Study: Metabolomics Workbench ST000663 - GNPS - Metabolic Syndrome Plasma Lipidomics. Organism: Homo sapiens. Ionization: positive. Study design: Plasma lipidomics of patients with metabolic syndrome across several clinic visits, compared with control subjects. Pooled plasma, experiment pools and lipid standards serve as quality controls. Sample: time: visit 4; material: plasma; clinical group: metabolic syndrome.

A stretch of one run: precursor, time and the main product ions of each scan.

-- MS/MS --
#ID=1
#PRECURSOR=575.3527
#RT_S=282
Product m/z    abundance
195.0221       5
414.2815       3
429.3009       7
471.3749       3
489.3181       100
515.3312       3
557.3352       6
575.3467       72

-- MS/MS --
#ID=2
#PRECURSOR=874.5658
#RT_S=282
Product m/z    abundance
597.4925       100
622.3215       20

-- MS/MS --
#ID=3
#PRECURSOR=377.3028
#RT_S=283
Product m/z    abundance
98.9715        3
98.9780        3
149.0263       5
187.9127       2
214.9521       8
256.9642       100
274.9757       45
321.0286       5
342.3128       2
377.3027       80

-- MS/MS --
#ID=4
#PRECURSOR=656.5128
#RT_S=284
Product m/z    abundance
205.0456       3
215.1445       10
215.1538       3
223.0536       20
241.0611       6
241.1982       3
243.1729       6
271.2072       28
279.1150       32
297.1161       3
297.1335       9
335.1776       20
383.2453       47
397.0675       23
433.1570       38
453.1223       70
467.3678       59
505.3403       7
509.1838       100
565.2428       51
621.3087       77
626.3767       5
639.3059       5
639.3272       7
639.4312       2

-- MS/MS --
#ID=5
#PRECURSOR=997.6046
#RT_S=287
Product m/z    abundance
377.2982       5
621.2878       3
621.3116       3
643.2932       100
661.3164       3
877.2623       34
877.3086       8
895.2982       5
937.2934       4
937.3950       7
997.5919       49

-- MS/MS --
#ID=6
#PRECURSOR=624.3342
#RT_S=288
Product m/z    abundance
205.0507       5
215.1406       4
216.1457       4
217.1511       5
223.0503       25
224.0557       18
225.0591       15
244.1780       4
245.0013       3
271.2021       7
272.2098       8
273.2133       9
279.1133       8
280.1163       14
281.1277       8
282.1187       4
297.1208       6
335.1745       5
336.1874       6
337.1818       16
338.1797       7
398.0749       4
399.0643       6
400.0696       9
434.1582       7
435.1560       6
436.1606       7
454.1140       16
455.1295       39
456.1309       19
510.1949       33
511.1908       76
512.1874       100
567.2559       51
568.2568       70

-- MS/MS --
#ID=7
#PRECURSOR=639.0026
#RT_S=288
Product m/z    abundance
215.1427       4
223.0518       14
271.2055       10
279.1145       14
297.1247       2
335.1771       14
397.0594       5
433.1511       3
453.1218       22
509.1841       70
510.1857       4
565.2463       46
566.2502       4
621.3073       100
622.3152       22

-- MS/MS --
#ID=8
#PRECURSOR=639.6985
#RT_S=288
Product m/z    abundance
215.1429       3
216.1465       3
223.0516       9
224.0552       6
271.2058       7
272.2092       8
279.1145       10
280.1179       9
335.1771       11
336.1808       14
397.0593       3
398.0631       4
434.1567       3
453.1216       12
454.1254       17
509.1841       27
510.1871       44
565.2463       13
566.2491       52
620.3179       4
621.3093       7
622.3104       100
623.3605       4
623.7323       4
623.9455       7
624.1394       6
624.3262       4
624.5334       2

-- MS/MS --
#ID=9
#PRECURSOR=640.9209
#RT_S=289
Product m/z    abundance
223.0510       3
224.0550       3
279.1145       2
280.1179       2
336.1795       2
337.1837       2
454.1234       5
455.1284       5
509.1845       2
510.1877       13
511.1910       22
566.2493       5
567.2523       19
622.3071       4
623.3153       100

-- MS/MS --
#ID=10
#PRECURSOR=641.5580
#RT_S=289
Product m/z    abundance
337.1822       2
455.1268       4
456.1283       4
510.1864       3
511.1902       11
512.1932       17
567.2532       6
568.2549       15
623.3165       3
624.3177       100

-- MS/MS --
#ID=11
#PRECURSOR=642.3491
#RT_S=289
Product m/z    abundance
224.0553       3
225.0574       4
279.1128       3
280.1207       2
336.1826       3
455.1234       3
456.1277       5
511.1869       4
512.1912       16
513.1955       11
567.2503       2
568.2571       7
569.2570       11
623.3133       2
624.3144       19
625.3167       100
642.3574       12

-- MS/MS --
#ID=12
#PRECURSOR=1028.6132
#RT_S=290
Product m/z    abundance
509.1820       5
565.2463       8
621.3077       100
638.3348       32
1028.6100      11

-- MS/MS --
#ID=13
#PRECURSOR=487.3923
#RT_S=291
Product m/z    abundance
69.0723        2
135.0799       2
149.0972       3
151.0755       8
163.0763       4
165.0909       32
175.0756       7
175.1117       2
177.0914       14
188.0843       3
189.0917       10
189.1272       2
191.1068       11
203.1066       30
205.1229       11
217.1229       10
219.1376       3
231.1391       13
245.1542       5
263.1309       2
399.3323       2
399.3635       2
409.3453       4
427.3567       100
445.3678       70

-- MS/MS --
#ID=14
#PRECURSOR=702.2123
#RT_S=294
Product m/z    abundance
73.0474        2
149.0437       4
184.0751       3
221.0820       1
223.0632       15
225.0380       4
266.9991       9
281.0497       13
285.0118       3
297.0811       7
299.0613       4
315.0948       4
324.9822       1
341.0172       29
355.0692       58
359.0243       5
371.0999       58
389.1078       2
429.0885       42
445.1201       34
503.1058       6
519.1465       3
643.2765       2
644.2919       7
651.1443       3
667.1677       10
667.1945       3
685.1929       6
702.2103       100

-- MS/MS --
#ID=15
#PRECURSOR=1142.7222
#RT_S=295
Product m/z    abundance
427.3638       3
487.3773       14
509.1908       4
565.2490       3
621.3052       100
638.3318       42
708.4097       5
709.4221       3
1107.6777      5
1125.5710      2
1125.6515      3
1125.6927      13
1142.7106      10

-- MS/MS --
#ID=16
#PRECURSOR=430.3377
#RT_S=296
Product m/z    abundance
88.1164        25
115.0784       17
133.0680       7
151.0761       12
184.0738       17
219.1347       19
234.1121       5
256.9626       20
370.2029       21
370.2531       18
384.3445       43
413.3497       19
430.3396       100

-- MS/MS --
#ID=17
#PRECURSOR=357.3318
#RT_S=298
Product m/z    abundance
81.0717        6
95.0867        5
130.8907       13
150.0223       3
161.0886       13
162.9490       14
172.9479       19
174.8985       4
183.0803       6
185.1264       4
190.9498       19
194.9674       10
208.9583       12
220.9204       4
234.9496       11
234.9907       9
237.0066       13
252.9554       9
254.1538       4
254.2101       9
255.9640       18
256.9632       5
267.2708       40
270.9674       5
273.9784       21
295.1936       5
296.9529       7
296.9907       5
297.2327       7
338.9754       10
339.0099       5
339.2204       5
339.2529       8
339.3255       49
340.2913       21
340.3597       100

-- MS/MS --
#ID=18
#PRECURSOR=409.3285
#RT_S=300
Product m/z    abundance
57.0772        2
71.0874        2
114.1336       4
149.0233       100
150.0276       45
151.0744       9
167.0329       13
168.0404       12
177.0892       3
179.1042       3
205.1173       2
251.1665       5
261.0532       4
262.1497       8
279.1572       5
280.1617       8
293.2186       8
307.2329       6
321.2396       7
392.2890       42
409.3321       32

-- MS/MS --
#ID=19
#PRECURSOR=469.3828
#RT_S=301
Product m/z    abundance
262.9870       4
451.3608       20
451.3827       25
469.3836       100

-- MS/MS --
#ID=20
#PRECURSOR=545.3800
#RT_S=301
Product m/z    abundance
219.0587       10
441.3709       15
467.3436       13
485.3591       100
527.3372       2
545.3789       57

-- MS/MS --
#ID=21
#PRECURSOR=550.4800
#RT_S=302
Product m/z    abundance
88.1123        100
119.0843       3
221.0839       9
252.9457       5
286.1042       32
308.1275       41
317.0983       21
326.1343       37
490.2719       20
508.2682       36
550.4782       79

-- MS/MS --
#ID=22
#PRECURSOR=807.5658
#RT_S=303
Product m/z    abundance
184.0636       4
184.0743       8
220.1741       4
308.2925       15
352.1905       2
353.1844       6
429.3770       5
554.3506       1
566.2500       1
576.2954       1
622.3075       2
678.3713       13
747.2695       5
754.4800       3
772.5066       41
789.5263       12
790.4312       7
790.5298       64
807.5635       100

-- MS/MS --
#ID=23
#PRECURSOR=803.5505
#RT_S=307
Product m/z    abundance
184.0743       25
301.1439       3
413.2655       100
429.3717       17
514.4664       29
638.4286       2
638.4556       5
743.4857       6
761.4759       3
785.5812       97
785.6611       4

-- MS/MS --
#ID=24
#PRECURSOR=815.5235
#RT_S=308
Product m/z    abundance
163.1181       8
184.0743       66
219.1756       57
638.4459       6
658.3946       17
675.5430       28
695.0182       23
697.5226       17
755.4669       12
797.5275       25
815.5303       100

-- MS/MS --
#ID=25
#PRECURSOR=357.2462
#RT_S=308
Product m/z    abundance
86.0995        7
104.1078       4
118.9213       14
149.0213       6
162.9473       30
180.9581       15
222.0155       2
236.2330       14
237.0102       2
264.2684       8
273.9649       4
273.9766       2
284.1362       6
348.2400       39
355.1337       5
357.2492       100

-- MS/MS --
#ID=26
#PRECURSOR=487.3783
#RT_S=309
Product m/z    abundance
71.0875        2
83.0881        1
95.0881        2
111.1249       2
151.0713       2
151.0855       1
159.1141       2
163.0702       2
165.0409       2
165.0907       8
175.0715       2
175.1169       1
177.0926       5
181.1025       1
189.0935       1
189.1280       2
191.1109       5
201.1277       3
202.0941       2
203.1041       11
203.1402       2
205.1218       5
217.1223       6
223.0956       2
227.1337       2
231.1280       2
231.1382       7
245.1473       3
264.2645       1
311.2914       2
371.2939       9
417.1663       12
427.3581       45
445.3646       30
445.3869       5
487.3738       100

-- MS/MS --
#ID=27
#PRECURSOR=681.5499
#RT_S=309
Product m/z    abundance
331.1365       1
377.1066       1
433.1547       1
468.4688       2
474.4669       2
492.4818       2
498.4822       17
561.3447       1
583.2629       1
621.3220       1
622.4767       36
639.3165       4
664.4624       1
681.5496       100

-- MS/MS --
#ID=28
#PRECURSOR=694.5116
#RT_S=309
Product m/z    abundance
86.1041        1
280.2605       1
346.0147       1
357.2486       1
419.2420       1
448.7816       2
474.4659       12
492.4709       8
492.5155       1
498.4663       1
579.5378       12
610.3802       1
624.3900       1
654.4139       6
664.9781       6
669.4796       2
692.3541       1
694.5165       100

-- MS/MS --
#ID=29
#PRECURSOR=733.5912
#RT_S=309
Product m/z    abundance
184.0733       32
414.3130       2
675.5400       100
733.5820       15

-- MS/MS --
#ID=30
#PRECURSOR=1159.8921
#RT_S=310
Product m/z    abundance
638.4528       11
681.5479       3
682.5519       3
683.5640       8
697.5269       100
698.5453       4
699.5715       2
1159.8993      4

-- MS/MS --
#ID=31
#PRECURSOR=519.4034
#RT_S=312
Product m/z    abundance
57.0693        3
81.0686        3
83.0879        3
135.0833       3
137.0608       4
153.0924       3
159.0836       3
163.0869       3
167.0743       3
177.0912       10
183.0670       3
185.1428       3
191.0998       4
247.1758       4
256.9660       5
283.3009       9
287.2782       8
385.2252       3
385.3429       4
398.9698       4
403.3546       41
406.2510       28
413.2468       4
413.2740       7
413.3544       11
415.2475       11
419.3485       4
427.3471       9
427.3688       11
441.3401       9
459.3450       3
459.3792       86
477.3707       4
501.3430       4
501.3857       13
519.4017       100

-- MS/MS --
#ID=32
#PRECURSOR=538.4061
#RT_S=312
Product m/z    abundance
85.0303        3
88.1137        2
137.0604       8
179.0692       7
191.0676       3
197.0863       4
235.0990       2
243.1485       2
281.0502       6
282.0518       2
289.2896       2
307.2964       5
401.3441       3
415.3621       9
425.3409       10
431.3570       3
443.3518       29
460.3761       11
461.3603       11
461.3796       3
479.3772       4
485.3610       2
503.3747       32
520.3945       3
521.1330       8
521.3846       100
538.4032       31

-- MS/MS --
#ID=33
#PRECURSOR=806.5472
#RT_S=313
Product m/z    abundance
184.0733       23
222.0881       1
399.2508       1
415.2072       1
537.3413       1
550.3505       2
606.4265       1
621.4355       1
660.4586       3
661.4673       34
689.4645       5
690.4743       3
693.4546       1
706.4697       2
732.5682       1
760.5463       1
760.5657       1
806.5528       100

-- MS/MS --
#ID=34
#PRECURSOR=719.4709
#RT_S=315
Product m/z    abundance
184.0729       65
219.1757       100
496.2667       5
496.2863       12
590.3182       8
646.3817       8
702.4471       87
702.4814       8

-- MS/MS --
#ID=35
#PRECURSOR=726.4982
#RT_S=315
Product m/z    abundance
180.9705       2
184.0736       100
185.0741       7
501.4931       14
541.4902       68
542.4766       20
542.5021       4
543.4805       15
665.4691       8
665.4849       25
667.4648       35
667.5081       21
724.2533       17

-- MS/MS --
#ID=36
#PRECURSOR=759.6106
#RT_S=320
Product m/z    abundance
184.0734       26
701.5580       100

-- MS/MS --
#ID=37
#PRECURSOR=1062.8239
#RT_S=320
Product m/z    abundance
184.0728       8
500.4564       2
540.4740       4
599.5101       2
664.4688       6
700.4953       3
701.5588       70
723.5363       51
725.5529       3
1062.8142      100

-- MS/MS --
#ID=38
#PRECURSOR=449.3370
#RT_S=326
Product m/z    abundance
59.0619        66
137.0635       3
162.9430       3
167.0719       9
168.0748       8
175.0753       4
189.0969       4
389.0109       5
416.3715       7
419.2600       3
431.3340       8
432.3559       100
449.3352       57

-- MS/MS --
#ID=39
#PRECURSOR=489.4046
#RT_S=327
Product m/z    abundance
59.0623        28
167.0698       2
317.0992       1
429.3763       1
431.3536       11
489.4055       100

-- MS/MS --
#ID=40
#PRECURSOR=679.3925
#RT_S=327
Product m/z    abundance
59.0626        8
125.0018       1
184.0721       13
185.0789       2
186.0764       1
229.0932       1
621.3456       7
677.1727       1
679.3860       100
